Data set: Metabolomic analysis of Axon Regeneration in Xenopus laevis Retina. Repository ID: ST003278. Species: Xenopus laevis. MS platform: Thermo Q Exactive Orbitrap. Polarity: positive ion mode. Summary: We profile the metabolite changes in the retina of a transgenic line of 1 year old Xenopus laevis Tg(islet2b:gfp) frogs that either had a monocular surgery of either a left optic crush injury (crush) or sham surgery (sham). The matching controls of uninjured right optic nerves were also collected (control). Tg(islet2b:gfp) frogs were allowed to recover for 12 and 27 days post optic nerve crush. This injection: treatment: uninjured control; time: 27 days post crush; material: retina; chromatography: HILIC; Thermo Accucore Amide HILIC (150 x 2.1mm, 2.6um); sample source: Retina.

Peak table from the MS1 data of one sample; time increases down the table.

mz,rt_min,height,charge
532.3835,14.49,4.4e5,1
336.2738,14.49,4.4e5,1
160.1330,14.49,4.4e5,-
389.1770,14.49,4.4e5,-
553.3127,14.49,4.4e5,1
597.3389,14.49,4.3e5,1
114.1108,14.49,4.2e5,-
387.0864,14.49,4.1e5,-
118.0864,14.49,4.1e5,-
81.0453,14.49,4.0e5,-
664.4620,14.49,3.9e5,1
349.1826,14.49,3.9e5,-
205.1908,14.49,3.9e5,-
127.1230,14.49,3.8e5,-
270.2786,14.49,3.8e5,1
493.3126,14.49,3.7e5,1
97.0764,14.49,3.7e5,-
250.2009,14.49,3.7e5,-
318.2786,14.49,3.7e5,-
222.1697,14.49,3.7e5,-
312.2891,14.49,3.5e5,-
350.1661,14.49,3.4e5,-
300.2012,14.49,3.4e5,-
708.4879,14.49,3.4e5,1
173.0783,14.49,3.4e5,-
212.1489,14.49,3.3e5,-
391.1927,14.49,3.3e5,-
150.1276,14.49,3.3e5,-
318.2916,14.49,3.3e5,-
268.2114,14.49,3.2e5,-
342.3360,14.49,3.2e5,-
226.9511,14.49,3.2e5,-
280.2994,14.49,3.2e5,-
388.2534,14.49,3.1e5,-
581.3650,14.49,3.1e5,1
226.0117,14.49,3.0e5,-
344.2273,14.49,3.0e5,-
123.0792,14.49,3.0e5,-
278.2321,14.49,2.9e5,-
641.3650,14.49,2.9e5,1
251.1849,14.49,2.8e5,-
685.3913,14.49,2.8e5,-
537.3389,14.49,2.7e5,-
228.2682,14.49,2.7e5,-
432.2797,14.49,2.7e5,-
342.1012,14.49,2.7e5,-
195.1225,14.49,2.7e5,-
202.1799,14.49,2.6e5,-
449.2866,14.49,2.6e5,-
122.0965,14.49,2.5e5,-
365.1566,14.49,2.5e5,-
254.2838,14.49,2.5e5,-
158.1538,14.49,2.5e5,-
94.0655,14.49,2.5e5,-
302.2836,14.49,2.5e5,-
625.3913,14.49,2.5e5,-
330.3148,14.49,2.5e5,-
409.1827,14.49,2.3e5,-
155.1541,14.49,2.3e5,-
488.3573,14.49,2.3e5,1
129.1386,14.49,2.3e5,-
144.1381,14.49,2.2e5,-
405.0525,14.49,2.2e5,-
495.0896,14.49,2.2e5,1
328.2323,14.49,2.2e5,-
348.3255,14.49,2.2e5,-
321.1304,14.49,2.1e5,-
136.1120,14.49,2.0e5,-
183.1621,14.49,2.0e5,-
314.3047,14.49,2.0e5,-
193.1810,14.49,2.0e5,-
233.0783,14.49,2.0e5,-
453.2087,14.49,2.0e5,-
479.0951,14.49,2.0e5,-
242.2838,14.49,1.9e5,-
425.2865,14.49,1.9e5,-
669.4170,14.49,1.9e5,1
169.1333,14.49,1.9e5,-
509.2868,14.49,1.8e5,1
326.3775,14.49,1.8e5,-
301.0747,14.49,1.8e5,-
188.1643,14.49,1.8e5,-
320.2942,14.49,1.8e5,-
108.0810,14.49,1.8e5,-
393.2087,14.49,1.8e5,-
272.2942,14.49,1.7e5,-
752.5143,14.49,1.7e5,-
120.0809,14.49,1.7e5,-
210.1333,14.49,1.7e5,-
184.9853,14.49,1.7e5,-
444.3311,14.49,1.7e5,-
354.2843,14.49,1.7e5,-
208.0391,14.49,1.6e5,-
270.3150,14.49,1.6e5,-
168.1129,14.49,1.6e5,-
116.1435,14.49,1.6e5,-
271.1511,14.49,1.6e5,-
141.1021,14.49,1.6e5,-
277.0773,14.49,1.6e5,-
729.4175,14.49,1.5e5,-
172.1693,14.49,1.5e5,-
350.3259,14.49,1.5e5,-
101.1077,14.49,1.5e5,-
294.9385,14.49,1.5e5,-
341.2656,14.49,1.5e5,-
278.0666,14.49,1.5e5,-
233.2009,14.49,1.5e5,-
121.0163,14.49,1.4e5,-
114.0664,14.49,1.4e5,-
277.1045,14.49,1.4e5,-
405.2604,14.49,1.4e5,-
326.2531,14.49,1.4e5,-
437.2348,14.49,1.4e5,-
90.0918,14.49,1.4e5,-
174.1487,14.49,1.4e5,-
228.0070,14.49,1.4e5,-
157.1698,14.49,1.3e5,-
713.4431,14.49,1.3e5,-
186.1850,14.49,1.3e5,-
130.1226,14.49,1.3e5,-
140.0681,14.49,1.3e5,-
511.0848,14.49,1.3e5,-
389.2501,14.49,1.3e5,-
158.9639,14.49,1.3e5,-
408.2444,14.49,1.2e5,-
183.1490,14.49,1.2e5,-
368.4245,14.49,1.2e5,-
196.1442,14.49,1.2e5,-
156.0419,14.49,1.2e5,-
773.4442,14.49,1.2e5,-
117.1024,14.49,1.2e5,-
169.1698,14.49,1.2e5,-
289.1406,14.49,1.2e5,-
472.3621,14.49,1.2e5,-
329.1720,14.49,1.2e5,-
516.3887,14.49,1.2e5,-
174.1850,14.49,1.2e5,-
476.3058,14.49,1.1e5,-
368.3517,14.49,1.1e5,-
87.0921,14.51,1.2e5,-
279.0928,14.63,1.3e6,1
111.0919,14.63,1.2e6,1
102.1281,14.63,1.1e6,1
332.3304,14.63,1.1e6,1
298.3098,14.63,1.0e6,1
146.1173,14.63,8.6e5,1
304.2993,14.63,7.6e5,1
324.1505,14.63,7.4e5,1
282.3149,14.63,7.4e5,1
256.2993,14.63,7.0e5,1
87.1003,14.63,6.5e5,-
167.1540,14.63,6.1e5,1
273.1666,14.63,5.8e5,1
263.0884,14.63,5.4e5,1
353.1446,14.63,5.0e5,1
132.1018,14.63,5.0e5,1
300.3255,14.63,4.1e5,1
125.1073,14.63,4.1e5,1
118.1227,14.63,3.7e5,-
104.1091,14.63,3.5e5,-
217.1043,14.63,3.5e5,1
97.0764,14.63,3.4e5,-
95.0608,14.63,3.2e5,-
203.1751,14.63,3.0e5,1
104.1088,14.63,2.9e5,-
360.3617,14.63,2.9e5,1
79.9903,14.63,2.8e5,-
277.1135,14.63,2.7e5,1
130.1590,14.63,2.3e5,1
155.1443,14.63,2.3e5,1
139.1228,14.63,2.2e5,1
313.1978,14.63,2.1e5,1
261.1304,14.63,2.0e5,-
331.2084,14.63,2.0e5,1
196.2057,14.63,1.9e5,1
153.1384,14.63,1.9e5,1
116.1071,14.63,1.8e5,-
296.2942,14.63,1.8e5,1
240.1801,14.63,1.8e5,1
123.0791,14.63,1.6e5,-
305.1564,14.63,1.6e5,1
346.3097,14.63,1.5e5,1
81.0453,14.63,1.5e5,-
620.4357,14.63,1.5e5,1
182.1901,14.63,1.5e5,-
597.3387,14.63,1.4e5,1
576.4096,14.63,1.4e5,1
337.1457,14.63,1.4e5,1
74.0719,14.63,1.4e5,-
215.1250,14.63,1.3e5,-
119.1180,14.63,1.3e5,-
296.2426,14.63,1.3e5,1
114.1279,14.63,1.2e5,-
532.3833,14.63,1.2e5,1
101.1077,14.63,1.2e5,-
193.1333,14.63,1.2e5,1
493.3125,14.63,1.1e5,1
74.0969,14.69,1.1e6,-
88.1125,14.69,2.0e5,-
298.3099,14.77,1.0e6,1
